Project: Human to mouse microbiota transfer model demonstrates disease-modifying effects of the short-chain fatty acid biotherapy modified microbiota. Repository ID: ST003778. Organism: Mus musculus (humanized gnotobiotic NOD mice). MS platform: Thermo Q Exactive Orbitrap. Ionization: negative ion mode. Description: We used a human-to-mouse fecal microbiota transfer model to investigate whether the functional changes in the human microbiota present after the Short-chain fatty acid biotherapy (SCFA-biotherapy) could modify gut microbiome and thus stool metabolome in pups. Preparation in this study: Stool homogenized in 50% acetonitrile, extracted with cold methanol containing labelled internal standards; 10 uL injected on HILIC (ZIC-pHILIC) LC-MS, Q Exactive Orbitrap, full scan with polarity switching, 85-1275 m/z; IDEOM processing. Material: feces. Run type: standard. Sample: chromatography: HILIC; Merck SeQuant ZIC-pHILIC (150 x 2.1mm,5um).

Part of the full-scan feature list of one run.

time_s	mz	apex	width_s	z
573	339.9271	5.2e4	14	-
573	359.9233	4.0e4	12	-
573	100.9919	3.2e4	8	-
574	412.9057	3.9e4	15	-
576	158.9966	1.1e5	13	-
576	160.9937	3.8e4	11	-
581	348.8869	3.6e4	24	-
582	100.9782	3.9e4	20	-
583	640.7797	5.5e4	27	-
584	286.0783	3.1e4	46	-
585	106.0410	1.0e5	8	-
585	116.0505	3.2e4	16	-
586	567.8006	3.2e4	21	-
587	629.9034	3.2e4	97	-
588	93.0012	3.4e4	16	-
589	160.0403	2.1e5	15	1
589	406.8700	3.5e4	19	-
589	230.9360	3.4e4	68	-
590	620.7818	3.8e4	23	-
590	118.9516	3.3e4	37	-
593	189.0169	4.7e4	13	-
593	223.7983	4.1e4	157	-
593	353.8886	4.0e4	41	-
593	235.9535	3.4e4	65	-
594	122.0371	1.1e5	17	-
594	100.9926	4.1e4	28	-
594	654.7863	3.2e4	34	-
595	235.9046	4.8e4	17	-
595	576.8037	4.8e4	32	-
596	168.0501	1.1e5	310	-
596	361.8658	5.4e4	40	-
596	534.8194	3.9e4	24	-
596	100.9786	3.7e4	6	-
597	403.8646	3.4e4	31	-
598	628.7699	1.1e5	82	-
598	320.9026	4.2e4	36	-
598	1030.6379	3.7e4	32	-
598	682.7668	3.3e4	24	-
599	381.8704	3.7e4	59	-
599	453.8494	3.3e4	39	-
601	481.8430	4.4e4	13	-
601	825.7264	3.5e4	39	-
602	609.7876	5.5e4	32	-
602	478.8319	4.9e4	30	-
602	659.7624	3.5e4	9	-
602	523.9391	3.5e4	71	-
603	194.0459	5.1e4	7	-
603	154.9476	4.4e4	8	-
604	386.8690	5.4e4	16	-
604	100.0529	5.3e4	8	-
604	100.9924	4.0e4	5	-
604	693.7632	3.2e4	26	-
605	1036.6494	3.2e4	33	-
605	202.1168	3.1e4	10	-
606	192.0336	1.5e5	11	-
606	584.7974	4.3e4	32	-
606	629.7849	3.7e4	32	-
606	439.8519	3.3e4	20	-
606	295.4055	3.3e4	8	-
607	414.8490	5.6e4	14	-
607	611.9548	4.4e4	76	-
608	100.9780	4.6e4	11	-
608	531.8088	3.9e4	30	-
608	285.0281	3.3e4	49	-
608	365.3750	3.2e4	29	-
609	106.0410	1.0e5	4	-
609	210.0805	4.1e4	33	-
610	98.9668	1.2e5	41	-
611	461.8363	3.4e4	8	-
612	517.9233	3.7e4	20	-
613	478.8342	4.7e4	30	-
613	445.0360	5.9e4	17	-
613	392.8547	3.2e4	49	-
614	423.0300	1.4e5	16	-
614	401.0459	7.3e4	12	-
614	572.9818	6.3e4	14	-
614	545.8145	3.3e4	37	-
615	488.9996	1.0e5	17	-
615	383.0359	6.8e4	15	-
615	365.0682	5.4e4	18	-
615	528.9160	5.2e4	13	-
615	679.1495	4.5e4	13	-
615	441.9252	4.3e4	16	2
616	525.9071	4.3e4	11	-
616	656.9635	3.9e4	15	-
616	1030.6384	3.7e4	34	-
617	536.9000	6.0e4	11	-
617	568.8316	5.4e4	40	-
617	589.9108	4.5e4	32	-
617	485.8499	3.3e4	69	-
618	339.1273	1.1e5	17	-
618	467.0173	5.6e4	19	-
618	629.7807	3.9e4	9	-
618	668.7648	3.4e4	103	-
619	176.0118	1.2e5	18	-
619	625.1182	4.0e4	7	-
619	685.7767	3.8e4	30	-
619	550.9997	3.7e4	16	-
619	461.9222	3.5e4	6	-
620	508.8367	3.2e4	49	-
621	486.9249	4.8e4	16	-
621	494.9085	4.2e4	17	-
621	100.9919	4.1e4	13	-
621	96.9850	3.1e4	55	-
622	622.7532	4.0e4	44	-
622	296.9073	3.7e4	26	-
622	238.1279	3.2e4	18	-
623	858.6989	4.5e4	19	-
623	617.7751	3.2e4	22	-
624	1036.6476	3.5e4	35	-
625	758.7515	4.0e4	32	-
625	523.9390	3.2e4	30	-
626	109.0406	6.3e4	6	-
626	100.9926	5.2e4	8	-
626	111.0199	4.2e4	7	-
626	685.7765	4.0e4	22	-
626	144.9706	3.3e4	9	-
627	106.0410	1.4e5	4	-
627	386.8687	4.7e4	27	-
627	520.8134	3.7e4	19	-
627	673.7638	3.4e4	20	-
628	372.8595	6.7e4	20	-
628	540.8123	6.4e4	101	-
628	579.8123	5.1e4	34	-
628	682.7675	4.7e4	22	-
628	162.0785	3.4e4	10	-
628	567.8004	3.4e4	20	-
628	439.8517	3.3e4	21	-
628	117.0364	5.8e4	13	-
628	534.8187	4.4e4	27	-
628	210.0805	4.3e4	25	-
628	632.7936	4.2e4	28	-
628	495.8376	3.6e4	17	-
629	522.8057	1.3e5	101	-
629	559.8137	7.9e4	22	-
629	646.7797	4.1e4	31	-
629	620.7826	3.9e4	24	-
629	788.7294	3.5e4	12	-
629	420.8770	3.2e4	25	-
629	207.9449	3.2e4	43	-
630	106.0410	1.2e5	6	-
630	130.0873	4.7e4	15	-
630	100.9786	4.7e4	24	-
630	406.8705	3.9e4	28	-
630	618.8050	3.8e4	28	-
630	545.8147	3.7e4	25	-
630	584.7936	3.7e4	22	-
631	712.7449	5.4e4	38	-
631	690.7601	4.7e4	18	-
631	100.9961	4.5e4	33	-
631	768.7330	3.4e4	14	-
631	1098.6499	3.2e4	15	-
632	389.8769	9.6e4	26	-
632	373.8843	6.5e4	19	-
632	665.7776	5.4e4	25	-
632	431.8681	5.1e4	11	-
632	715.7512	4.4e4	27	-
632	746.7445	4.0e4	23	-
632	670.7560	3.9e4	23	-
633	503.8236	1.0e5	26	-
633	662.7693	6.2e4	25	-
633	629.7854	5.2e4	17	-
633	526.8340	4.4e4	25	-
634	336.8962	7.3e4	26	-
634	467.8314	5.1e4	28	-
634	587.8029	4.8e4	21	-
634	100.9731	4.1e4	27	-
635	640.7803	5.1e4	15	-
635	511.8108	4.1e4	10	-
636	470.8366	8.3e4	18	-
636	576.8031	6.5e4	29	-
636	735.7483	4.4e4	19	-
636	259.0733	3.7e4	14	-
637	405.8464	8.2e4	24	-
637	556.8067	6.9e4	29	-
637	734.7332	6.3e4	100	-
637	609.7874	5.8e4	28	-
637	693.7648	3.8e4	23	-
637	295.4054	3.4e4	23	-
637	654.7865	3.2e4	25	-
639	314.1245	1.0e5	35	-
639	523.8192	7.6e4	21	-
640	206.0467	1.3e5	359	-
640	425.8427	7.4e4	26	-
640	492.8335	4.2e4	13	-
644	158.9442	3.2e4	18	-
645	100.9924	5.2e4	26	-
645	252.1240	4.9e4	41	-
645	131.0710	3.3e4	19	-
647	489.4178	4.0e4	26	-
647	773.9239	3.3e4	16	-
648	266.1133	6.1e4	14	-
649	111.0199	1.4e5	13	-
649	267.9994	5.8e4	24	-
649	492.4238	5.4e4	18	-
649	176.0576	4.6e4	20	-
649	280.0430	4.0e4	19	-
649	322.0472	3.9e4	16	-
649	662.3605	3.4e4	18	-
649	795.9070	5.6e4	18	-
